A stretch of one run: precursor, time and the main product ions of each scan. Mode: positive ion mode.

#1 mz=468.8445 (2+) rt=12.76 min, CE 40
(70.9561 15)
(81.2930 15)
(89.0596 100)
(101.0965 26)
(103.0752 37)
(147.1017 15)
(159.1384 19)
(248.3661 16)
(342.0918 15)
(345.2505 16)
(375.1990 17)
(435.4519 17)
(670.7819 19)
(756.0425 18)
(928.3275 19)

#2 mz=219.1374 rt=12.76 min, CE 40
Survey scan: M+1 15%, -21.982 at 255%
(56.9650 38)
(92.0828 100)
(96.8968 37)
(124.9896 36)
(203.1424 46)

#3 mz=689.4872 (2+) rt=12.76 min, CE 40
(103.0756 100)
(115.1115 26)
(133.0866 88)
(147.1012 44)
(205.1443 22)
(338.9627 23)
(498.5582 23)
(549.6901 24)
(706.1470 24)
(913.4755 26)
(1119.1633 30)

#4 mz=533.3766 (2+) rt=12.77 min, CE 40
(74.8578 13)
(88.0820 11)
(89.0598 100)
(89.0649 13)
(101.0960 14)
(103.0751 22)
(118.1869 12)
(129.2355 11)
(147.1019 16)
(170.8505 14)
(916.4348 18)

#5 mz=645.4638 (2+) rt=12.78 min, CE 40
(89.0596 100)
(101.0595 14)
(101.0961 20)
(103.0753 36)
(115.1115 9)
(115.8649 4)
(117.0906 5)
(131.1069 8)
(131.7925 4)
(133.0854 28)
(145.1220 8)
(147.1017 18)
(159.1384 22)
(167.2496 4)
(173.1539 8)
(177.1120 4)
(191.1277 17)
(194.0682 4)
(203.1638 8)
(205.1430 5)
(217.1803 5)
(341.7743 4)
(394.4342 5)
(565.5232 4)
(631.4843 5)
(677.7897 4)
(780.1567 5)
(1144.5115 4)

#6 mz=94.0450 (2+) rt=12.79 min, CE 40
(53.8646 1)
(53.8683 1)
(54.0341 2)
(59.5214 19)
(62.0238 3)
(62.5244 1)
(67.0545 1)
(68.5266 12)
(71.0291 100)
(71.5297 14)
(72.0279 6)
(75.4372 1)
(77.0084 1)
(80.0343 43)
(80.5351 10)
(81.0331 3)
(82.0140 1)
(82.5371 15)
(83.0386 1)
(89.0403 1)
(91.5422 2)
(96.0444 2)
(100.0244 5)
(118.0348 2)

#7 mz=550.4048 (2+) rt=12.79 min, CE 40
(82.3159 3)
(83.0856 3)
(84.3887 3)
(85.0647 6)
(87.0441 9)
(87.0807 6)
(89.0597 100)
(101.0599 7)
(101.0961 22)
(103.0753 39)
(115.1116 5)
(117.0910 3)
(129.0913 3)
(131.1068 4)
(133.0856 15)
(145.1219 10)
(147.1012 16)
(159.1381 26)
(161.1161 4)
(172.5171 3)
(177.1126 3)
(189.1483 4)
(191.1274 4)
(203.1637 7)
(367.2766 3)
(455.2198 3)
(457.2997 3)
(887.1208 3)

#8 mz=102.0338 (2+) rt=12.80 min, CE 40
(56.9651 28)
(58.5048 1)
(59.0606 17)
(60.0448 100)
(61.0398 10)
(61.0480 4)
(67.5101 10)
(76.5151 13)
(79.0177 6)
(85.5207 2)
(88.0231 9)

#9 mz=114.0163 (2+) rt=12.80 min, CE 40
(50.5161 1)
(59.5213 9)
(62.0238 4)
(62.9292 2)
(68.5265 6)
(69.0699 2)
(71.0291 100)
(71.5297 8)
(74.0599 5)
(80.0344 41)
(80.5351 2)
(82.5371 17)
(83.0379 2)
(89.0396 1)
(90.0006 7)
(91.0007 9)
(91.5424 2)
(94.0454 1)
(99.0060 13)
(100.0060 8)
(100.0243 4)
(118.0348 1)
(119.9569 3)
(121.9573 2)
(121.9660 5)
(123.9643 4)
(137.9674 2)
(139.9672 1)

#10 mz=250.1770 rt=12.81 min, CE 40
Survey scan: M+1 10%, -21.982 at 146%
(50.1776 19)
(98.2571 20)
(164.2831 24)
(173.3250 20)
(177.3032 19)
(250.1779 100)

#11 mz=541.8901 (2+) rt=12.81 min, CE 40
(86.0963 14)
(89.0596 100)
(98.1062 8)
(101.0962 17)
(103.0755 18)
(133.0859 9)
(137.2637 7)
(143.7922 8)
(147.1019 9)
(159.1382 28)
(184.0724 10)
(203.1641 9)
(314.1081 10)
(580.5957 9)
(598.2667 9)
(770.7033 9)

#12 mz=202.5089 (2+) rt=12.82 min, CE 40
(53.3837 71)
(53.4864 72)
(58.9354 76)
(58.9692 76)
(60.4738 79)
(62.6656 82)
(69.2696 74)
(88.5965 88)
(102.9479 100)

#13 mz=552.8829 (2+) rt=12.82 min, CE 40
(78.6800 20)
(89.0599 79)
(101.0961 36)
(103.0757 37)
(108.6199 21)
(140.6411 20)
(159.1376 26)
(186.1229 22)
(192.9946 18)
(215.1455 23)
(273.4094 20)
(471.0522 19)
(502.3372 24)
(526.2121 21)
(769.4962 41)
(871.5537 100)
(973.6339 25)
(1005.1093 23)

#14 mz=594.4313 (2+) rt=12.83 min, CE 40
(87.0438 15)
(87.0762 10)
(89.0597 100)
(89.4131 9)
(103.0756 16)
(113.3556 8)
(133.0859 37)
(147.1012 16)
(149.3970 9)
(162.1384 8)
(281.4782 9)
(289.0279 10)
(355.0838 9)
(426.8654 11)
(815.0017 12)
(1099.9523 10)

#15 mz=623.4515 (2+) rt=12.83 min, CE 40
(87.0441 19)
(89.0596 100)
(92.0828 15)
(101.0596 9)
(101.0961 21)
(103.0756 30)
(115.1120 5)
(121.2443 4)
(131.1068 8)
(133.0859 32)
(145.1220 9)
(147.1019 18)
(152.3231 4)
(159.1383 18)
(177.2223 4)
(191.1277 15)
(203.1639 13)
(205.1431 5)
(286.2504 4)
(301.1638 4)
(611.0560 4)
(638.4194 4)
(661.8571 4)
(1211.9584 4)

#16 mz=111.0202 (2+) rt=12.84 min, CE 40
(54.0686 4)
(67.3820 4)
(69.3347 4)
(70.7976 4)
(81.4983 4)
(87.0040 83)
(87.5047 8)
(88.0043 70)
(88.5031 7)
(89.0019 9)
(94.1468 3)
(96.0094 20)
(97.0095 100)
(98.0074 30)
(99.5122 6)
(106.0146 6)
(113.9635 17)
(115.9636 42)
(116.9723 17)
(117.9594 7)
(131.9744 9)
(133.9744 8)
(145.6193 4)
(196.1948 4)

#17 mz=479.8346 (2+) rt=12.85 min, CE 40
(71.9331 26)
(74.5669 26)
(83.0856 29)
(85.0035 27)
(89.0599 46)
(104.4566 27)
(131.4371 27)
(224.4953 29)
(254.4483 29)
(256.4388 30)
(443.0691 29)
(654.9299 31)
(769.4868 100)

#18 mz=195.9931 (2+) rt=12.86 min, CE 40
(51.9402 45)
(67.9348 18)
(68.9430 34)
(72.9372 45)
(83.9297 19)
(84.9378 11)
(85.9454 18)
(90.9474 13)
(92.0753 11)
(102.9482 46)
(113.9635 31)
(118.9433 10)
(119.9505 18)
(125.9642 50)
(126.9713 14)
(131.9741 36)
(142.9673 13)
(143.9748 48)
(144.9829 32)
(149.9615 50)
(153.9595 12)
(155.9742 100)
(156.9756 13)
(167.9718 18)
(172.9771 10)
(178.9909 46)
(190.9863 11)
(376.7617 10)

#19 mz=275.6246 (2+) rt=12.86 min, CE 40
(55.4197 52)
(59.5559 55)
(73.1020 56)
(74.2225 50)
(85.8993 58)
(92.0746 100)
(187.8546 60)
(235.7408 56)
(383.0056 72)

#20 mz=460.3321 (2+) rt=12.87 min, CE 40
(72.2089 66)
(81.7077 59)
(89.0596 74)
(95.2261 56)
(119.0855 100)
(137.3988 59)
(188.8413 55)
(320.0524 53)
(445.1786 80)
(880.0073 68)

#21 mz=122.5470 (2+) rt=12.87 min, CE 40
(56.9651 74)
(58.5047 8)
(67.5100 34)
(70.0126 6)
(74.9754 1)
(76.5151 37)
(77.0170 1)
(79.0177 72)
(79.5198 3)
(85.5204 5)
(88.0231 100)
(88.5250 4)
(90.5259 7)
(97.0286 11)
(99.5310 10)

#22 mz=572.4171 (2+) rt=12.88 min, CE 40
(87.0440 8)
(89.0595 100)
(101.0598 6)
(103.0756 35)
(107.7421 6)
(111.5990 6)
(115.1119 6)
(133.0855 31)
(177.1120 10)
(184.0734 7)
(279.8412 6)
(430.4738 6)
(466.3171 7)
(555.4075 12)
(756.6530 7)
(956.9813 7)
(1118.8585 8)
(1135.2421 8)

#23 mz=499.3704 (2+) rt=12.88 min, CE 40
(89.0596 100)
(103.0751 30)
(109.9206 14)
(127.0860 17)
(132.6118 16)
(133.0860 19)
(191.1285 15)
(231.4226 16)
(308.8548 16)
(389.7210 18)
(461.1276 15)
(504.7602 16)
(882.2584 20)

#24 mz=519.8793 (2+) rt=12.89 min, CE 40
(83.0853 6)
(86.0966 40)
(87.0441 10)
(89.0596 90)
(92.3423 6)
(94.9939 8)
(96.4229 6)
(101.0599 10)
(101.0962 11)
(103.0756 27)
(104.1071 9)
(124.9999 27)
(133.0866 9)
(147.1020 9)
(159.1377 8)
(184.0733 100)
(203.1625 7)
(578.9495 7)

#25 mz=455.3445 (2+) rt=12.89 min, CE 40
(67.8058 16)
(83.8186 14)
(89.0596 100)
(94.8246 16)
(101.0599 21)
(103.0755 91)
(150.6816 17)
(159.1384 29)
(161.1161 25)
(200.6962 17)
(278.6089 18)
(479.0458 17)
(664.1719 23)

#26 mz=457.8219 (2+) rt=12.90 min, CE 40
(72.6474 56)
(85.3118 65)
(89.0596 57)
(104.9638 55)
(134.4625 57)
(144.7256 54)
(159.1376 100)
(278.4627 54)
(286.7699 54)
(296.9596 53)
(681.4360 83)
(860.6599 68)

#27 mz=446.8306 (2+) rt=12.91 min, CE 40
(71.3706 66)
(103.0761 100)
(151.8372 75)
(208.5004 76)
(391.6409 88)
(456.3375 78)
(568.4371 75)
(645.3904 73)
(736.3246 86)

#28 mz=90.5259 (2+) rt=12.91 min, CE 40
(75.6492 49)
(92.0755 100)
(138.4286 56)
(168.9926 55)

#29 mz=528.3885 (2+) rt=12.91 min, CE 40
(73.0283 8)
(74.8095 4)
(81.0698 5)
(83.0856 4)
(85.1011 17)
(87.0444 7)
(89.0597 100)
(91.0544 4)
(101.0599 14)
(101.0958 17)
(103.0755 35)
(115.1115 6)
(117.0912 4)
(133.0856 30)
(145.1220 4)
(147.1011 7)
(159.1376 23)
(165.2389 4)
(177.1117 14)
(191.1263 5)
(203.1648 5)
(315.7837 4)
(386.2756 8)
(387.2856 4)
(459.2153 4)
(483.6017 4)
(511.3807 15)
(556.3950 4)

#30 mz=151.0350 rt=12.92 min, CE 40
(57.9352 2)
(67.9350 3)
(78.9989 4)
(87.0040 4)
(88.0043 68)
(96.0091 1)
(97.0095 100)
(106.0146 12)
(111.0202 13)
(115.9638 23)
(116.9720 8)
(133.9749 15)
(138.9798 4)

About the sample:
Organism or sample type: Canis lupus familiaris
Acquired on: Thermo Q Exactive Orbitrap
Material: serum
This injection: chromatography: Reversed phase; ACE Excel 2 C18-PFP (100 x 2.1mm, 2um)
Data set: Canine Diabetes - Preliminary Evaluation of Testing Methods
